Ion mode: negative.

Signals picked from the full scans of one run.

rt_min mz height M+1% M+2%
9.39 134.888 8.5e0 - -
9.39 757.517 6.1e0 - -
9.40 531.706 1.9e1 - -
9.40 189.884 1.1e1 - -
9.42 148.897 2.9e1 - -
9.42 340.850 2.6e1 - -
9.42 146.927 2.4e1 - -
9.42 260.809 2.2e1 - -
9.42 490.768 2.1e1 - -
9.44 200.889 2.7e1 - -
9.44 298.790 2.5e1 - -
9.44 117.926 2.0e1 - -
9.44 217.820 1.6e1 - -
9.44 363.702 1.1e1 - -
9.44 177.856 8.5e0 - -
9.44 591.592 8.1e0 - -
9.46 306.773 3.2e1 - -
9.46 531.698 2.1e1 - -
9.47 429.788 2.5e1 - -
9.47 496.709 2.0e1 - -
9.47 137.003 1.8e1 - -
9.47 214.825 1.7e1 - -
9.47 430.792 1.3e1 - -
9.49 219.826 2.0e1 - -
9.49 206.872 1.1e1 - -
9.49 247.813 1.1e1 - -
9.51 174.857 2.7e1 - -
9.51 145.894 2.4e1 - -
9.51 163.890 1.4e1 - -
9.51 238.862 1.2e1 - -
9.51 219.821 1.1e1 - -
9.51 142.938 6.1e0 - -
9.52 187.881 2.0e1 - -
9.52 102.946 1.6e1 - -
9.52 317.746 1.5e1 - -
9.52 188.881 1.4e1 - -
9.52 232.811 1.0e1 - -
9.54 184.884 2.1e1 - -
9.54 319.747 1.9e1 - -
9.54 638.702 1.1e1 - -
9.54 566.688 1.1e1 - -
9.54 244.814 9.1e0 - -
9.56 305.772 2.7e1 - -
9.56 166.884 1.5e1 - -
9.56 402.711 9.6e0 - -
9.56 675.576 8.6e0 - -
9.56 471.660 7.3e0 - -
9.57 142.889 2.4e1 - -
9.57 342.841 2.3e1 - -
9.57 531.709 2.3e1 - -
9.57 636.604 1.6e1 - -
9.57 327.758 7.1e0 - -
9.59 258.814 1.8e1 - -
9.59 234.870 1.1e1 - -
9.59 129.930 1.1e1 - -
9.59 134.886 9.1e0 - -
9.59 534.597 5.1e0 - -
9.61 418.773 2.1e1 - -
9.61 218.826 1.6e1 - -
9.61 250.935 1.1e1 - -
9.61 447.792 1.0e1 - -
9.63 368.964 2.4e1 - -
9.63 178.841 1.8e1 - -
9.63 103.918 1.1e1 - -
9.63 101.964 9.8e0 - -
9.63 456.671 8.1e0 - -
9.64 307.776 2.6e1 - -
9.64 300.858 1.1e1 - -
9.64 250.855 1.1e1 - -
9.64 612.632 7.8e0 - -
9.66 270.858 2.7e1 - -
9.66 222.823 1.4e1 - -
9.66 316.856 1.1e1 - -
9.68 296.791 1.7e1 - -
9.68 488.780 1.4e1 - -
9.69 390.796 1.6e1 - -
9.69 248.935 1.2e1 - -
9.71 187.878 1.7e1 - -
9.73 319.745 2.0e1 - -
9.73 180.853 1.9e1 - -
9.73 237.867 1.5e1 - -
9.73 454.663 9.1e0 - -
9.73 118.894 8.6e0 - -
9.73 403.786 6.1e0 - -
9.74 102.946 1.4e1 - -
9.74 118.921 1.3e1 - -
9.74 618.639 8.7e0 - -
9.74 338.778 8.1e0 - -
9.76 270.855 2.8e1 - -
9.76 245.813 1.4e1 - -
9.76 186.884 1.4e1 - -
9.76 104.927 1.2e1 - -
9.76 503.718 9.1e0 - -
9.80 102.931 3.0e1 - -
9.80 310.778 2.6e1 - -
9.80 240.858 2.4e1 - -
9.80 202.886 1.4e1 - -
9.80 189.882 1.1e1 - -
9.81 308.776 3.4e1 - -
9.81 322.744 2.2e1 - -
